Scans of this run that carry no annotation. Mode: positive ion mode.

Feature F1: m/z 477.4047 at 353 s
59.0633|58
97.1002|6
133.0833|3
137.0963|2
452.1854|6
477.4008|100

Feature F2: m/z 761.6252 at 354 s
184.0737|31
703.5693|100
761.6224|12

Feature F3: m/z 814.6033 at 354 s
184.0733|14
756.5480|100
814.5989|18

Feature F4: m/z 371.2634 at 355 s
59.0621|1
79.0566|2
86.0972|2
104.1119|2
116.9668|3
118.9230|4
118.9826|2
136.9316|2
162.9468|29
180.9585|6
184.0788|5
195.0379|3
222.0251|5
239.1509|2
240.0276|3
262.2562|1
264.2679|19
268.2643|5
290.2772|3
353.2539|3
362.2599|40
371.2656|100

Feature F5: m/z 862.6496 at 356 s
184.0742|2
264.2689|28
282.2781|3
490.5003|2
502.4952|15
520.5074|94
538.5157|16
682.5604|5
802.5454|5
804.5488|17
844.6091|100

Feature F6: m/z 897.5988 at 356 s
184.0733|20
703.5714|100
897.5967|18

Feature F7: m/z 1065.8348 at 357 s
184.0726|15
542.4847|4
627.5278|5
666.4794|12
703.5706|100
704.5745|3
725.5527|76
1065.8394|25

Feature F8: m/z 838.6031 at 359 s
184.0735|12
780.5472|100
838.5996|15

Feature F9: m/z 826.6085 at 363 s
184.0736|16
768.5491|100
826.5961|30

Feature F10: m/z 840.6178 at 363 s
184.0737|13
782.5621|100
840.6121|16

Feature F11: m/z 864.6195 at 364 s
184.0735|12
806.5632|100
864.6116|21

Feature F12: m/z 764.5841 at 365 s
184.0735|26
337.2746|2
623.4991|37
706.5332|100

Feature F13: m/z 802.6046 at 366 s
184.0741|17
219.1748|5
220.1797|2
619.4681|9
743.4569|8
744.5508|100

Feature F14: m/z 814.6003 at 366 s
184.0736|14
629.5386|5
756.5527|100
814.5944|32

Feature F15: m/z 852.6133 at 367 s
184.0749|12
669.4769|3
794.5645|100

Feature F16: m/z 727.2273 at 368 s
86.0993|3
146.9830|7
184.0735|15
542.4769|5
542.4930|5
542.7545|3
543.4877|16
544.5007|41
586.4850|3
666.4844|6
667.4814|26
668.4942|100
703.5832|4
725.2087|4
725.2581|2
725.5524|26

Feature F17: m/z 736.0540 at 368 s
86.0993|1
184.0723|18
185.0778|4
186.0757|5
346.0084|2
475.8122|3
502.4956|5
503.4853|3
520.5203|2
521.5125|4
522.5411|4
528.5120|3
546.5217|3
552.5218|11
611.2505|3
676.5169|2
706.0122|4
706.4968|3
706.5262|9
726.5529|1
736.0543|100

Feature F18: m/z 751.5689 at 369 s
528.5121|1
568.5038|17
692.4973|29
749.1584|1
751.5673|100

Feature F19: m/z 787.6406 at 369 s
184.0739|27
727.5692|5
729.5864|100

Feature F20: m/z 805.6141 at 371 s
184.0737|36
622.4853|4
645.4844|1
745.4648|1
746.4785|5
747.5661|1
782.5629|4
787.6033|1
805.6135|100

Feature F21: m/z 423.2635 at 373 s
86.0981|2
163.0149|5
191.0347|6
195.0348|2
367.1937|100
368.2007|47
419.2545|11
420.2584|6
423.2631|20

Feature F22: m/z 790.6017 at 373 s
184.0733|24
369.3502|6
404.3869|2
732.5498|100

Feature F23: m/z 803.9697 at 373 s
184.0740|75
185.0775|7
621.4677|3
745.4836|4
745.5516|14
782.5666|76
783.5671|100
784.5682|21

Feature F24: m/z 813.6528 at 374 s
184.0736|26
341.3030|5
342.3066|3
362.2900|2
478.3256|2
550.3219|5
624.5249|2
627.5394|6
628.5366|100
630.5048|7
754.4964|6
755.5620|2
755.6077|7
795.6299|5
802.5800|3
803.6055|7
806.5564|8
807.5703|10
809.6014|4

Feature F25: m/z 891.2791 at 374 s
125.0026|4
184.0741|27
185.0796|2
614.5642|2
806.5614|62
831.5450|7
832.5760|46
833.5864|100
833.6597|3
891.2672|49

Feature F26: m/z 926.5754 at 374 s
184.0738|13
732.5497|100
844.5217|2
926.5739|27

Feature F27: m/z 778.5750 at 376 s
184.0741|42
732.5497|7
733.5484|5
756.5529|2
757.5518|2
758.5627|100
778.5662|57

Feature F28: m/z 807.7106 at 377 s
86.0989|2
125.0016|6
184.0744|100
185.0776|35
804.9709|12

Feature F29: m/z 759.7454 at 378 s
86.0984|5
125.0004|11
184.0732|100
184.8498|3
184.9628|7
185.0757|39
496.3377|3
497.3402|5
503.3297|2
576.5024|3
757.1340|18

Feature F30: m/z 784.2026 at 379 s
86.0980|2
125.0000|5
184.0732|100
185.0764|30
186.0775|8
782.0514|3

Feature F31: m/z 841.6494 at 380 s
184.0730|13
782.5633|7
783.5676|100

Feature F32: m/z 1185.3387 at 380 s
184.0735|17
758.5337|6
758.5617|18
758.5905|5
759.5730|5
780.5370|10
780.5684|7
781.5488|9
782.5660|100
783.5446|7
783.5812|15
784.5653|5
804.5439|25
805.5574|22
806.5636|81
807.5521|10
807.5848|4
808.5976|8
828.5562|4
829.5432|7
830.5411|9
1185.3315|13

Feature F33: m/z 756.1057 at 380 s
125.0062|5
184.0731|100
185.0749|5
494.3208|2
694.5175|3
720.5291|3
732.5299|7
754.1060|2
754.1355|5

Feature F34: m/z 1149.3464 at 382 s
184.0730|8
758.5635|100
759.5655|11
780.5467|7
781.5507|6
782.5617|49
783.5684|4
1149.3378|4

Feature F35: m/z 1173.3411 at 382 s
184.0728|13
721.4605|4
722.4690|2
758.5634|60
759.5690|16
760.5728|4
772.5842|2
780.5446|31
781.5493|13
782.5629|100
783.5692|18
784.5827|3
804.5455|21
805.5463|20
806.5623|39
807.5728|3
808.5869|14
830.5253|2
830.5621|14
1173.3328|28

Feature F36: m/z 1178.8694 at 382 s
184.0731|12
758.5636|84
759.5684|34
782.5656|100
783.5679|50
806.5634|11
807.5631|6
808.5738|8

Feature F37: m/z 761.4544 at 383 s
125.0002|3
184.0736|100
185.0764|43
186.0777|32
187.0805|5
759.1342|4

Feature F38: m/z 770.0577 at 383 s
184.0732|17
579.5298|17
580.5351|100
581.5364|33
597.4818|6
598.4956|2
721.4697|5
722.4815|4
752.5477|5
758.5632|37
759.5657|30
760.5707|3
770.0513|5

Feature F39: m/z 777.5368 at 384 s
184.0722|3
443.2576|1
478.3278|12
490.2970|1
502.3258|13
503.3341|2
521.3008|1
575.4990|6
605.2061|1
605.5471|1
637.4262|1
649.4199|6
649.9156|1
664.2694|2
719.5929|2
737.4375|3
758.5596|4
758.5895|1
759.5568|2
761.5702|1
772.5168|1
777.5378|100

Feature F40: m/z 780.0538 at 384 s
184.0731|64
185.0762|7
575.5015|4
597.4824|13
721.4698|19
758.5636|91
759.5690|100
760.5691|49

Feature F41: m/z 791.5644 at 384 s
184.0730|50
185.0761|3
605.5447|6
606.5491|57
649.5215|4
650.5156|47
733.5635|2
758.5616|80
759.5643|17
782.5627|87
783.5675|75
784.5730|5
791.5558|100

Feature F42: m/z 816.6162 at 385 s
184.0731|15
758.5627|100
816.6148|14

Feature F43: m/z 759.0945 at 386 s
86.0983|4
125.0004|8
184.0732|100
185.0758|16
496.3378|3
756.1288|4
757.1273|4

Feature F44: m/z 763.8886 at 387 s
184.0736|77
185.0754|33
186.0780|44
187.0815|15
188.0821|5
575.5012|6
579.5360|71
601.5551|5
623.4992|100
705.5846|6
721.4806|5
746.5515|8
758.5671|14
759.5634|13

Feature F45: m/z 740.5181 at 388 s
313.2726|10
599.4996|100
740.5176|63

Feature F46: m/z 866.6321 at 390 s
184.0732|11
808.5790|100
866.6313|14

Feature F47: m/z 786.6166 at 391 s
125.0005|5
184.0735|100
185.0768|45
186.0782|20
784.0587|9

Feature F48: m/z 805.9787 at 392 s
184.0735|82
185.0763|6
601.5206|2
623.4996|10
747.4913|11
747.5678|19
758.5684|2
759.5683|3
784.5818|87
785.5848|100
786.5856|28

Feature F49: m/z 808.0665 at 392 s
125.0002|3
184.0738|100
624.5048|3
748.4954|3
784.5795|2
805.9828|4
806.5567|3

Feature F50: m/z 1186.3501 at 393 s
184.0746|14
746.5645|11
747.4929|6
758.5665|66
759.5678|7
760.5731|3
772.5931|6
780.5446|25
781.5439|5
782.5598|21
783.5610|3
784.5839|100
785.5790|18
786.5883|6
796.5845|37
804.5400|15
805.5646|5
806.5674|54
807.5677|13
808.5795|40
830.5661|21
1186.3406|43

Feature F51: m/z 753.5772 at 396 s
184.0733|1
568.6818|1
570.5175|17
580.5372|3
694.5093|33
731.6052|2
753.5842|100

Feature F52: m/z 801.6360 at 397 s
184.0730|35
185.0779|2
219.1733|3
255.1380|2
311.2022|3
623.4987|1
647.4951|1
743.5717|24
747.4934|2
759.4859|2
759.5604|2
772.5785|3
783.6270|3
783.6727|2
784.5801|37
785.5876|3
794.5529|2
794.5786|2
796.5827|11
798.5970|2
799.5900|2
801.6418|100

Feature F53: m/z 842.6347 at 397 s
184.0737|12
784.5795|100
842.6321|14

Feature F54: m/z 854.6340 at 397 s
184.0733|12
796.5812|100
854.6345|18

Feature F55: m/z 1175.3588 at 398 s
184.0731|20
731.5946|12
753.5804|6
758.5605|31
759.5687|15
766.5695|88
767.5808|12
772.5811|11
773.5886|7
782.5640|17
783.5735|5
784.5825|100
785.5801|25
786.5867|10
792.5695|5
796.5950|5
806.5461|5
806.5813|6
807.5576|9
808.5737|21
809.5825|6
1175.3478|55

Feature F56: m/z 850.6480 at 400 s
184.0736|13
792.5847|100

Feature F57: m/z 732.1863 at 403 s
125.0006|3
184.0739|100
185.0764|9
714.5968|3

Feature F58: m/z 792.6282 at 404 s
125.0001|3
184.0736|100
526.3232|4
651.5270|3
734.5640|76
790.0441|5

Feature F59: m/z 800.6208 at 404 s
184.0737|24
185.0769|2
742.5705|100
772.5818|2

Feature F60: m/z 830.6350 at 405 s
184.0736|14
647.4970|2
771.4812|3
772.5803|100
830.6277|22

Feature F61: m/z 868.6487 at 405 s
184.0733|11
810.5955|100
868.6431|18

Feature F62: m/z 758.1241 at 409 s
125.0005|3
184.0731|100
185.0763|4

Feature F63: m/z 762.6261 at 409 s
86.0979|2
125.0001|5
184.0730|100
185.0762|53
186.0775|25
385.2733|2
760.1375|10

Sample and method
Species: Homo sapiens
Time: baseline before first ECT
Clinical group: treatment-resistant depression
Method: QTOF positive mode
Treatment: electroconvulsive therapy
Material: blood plasma
Dataset: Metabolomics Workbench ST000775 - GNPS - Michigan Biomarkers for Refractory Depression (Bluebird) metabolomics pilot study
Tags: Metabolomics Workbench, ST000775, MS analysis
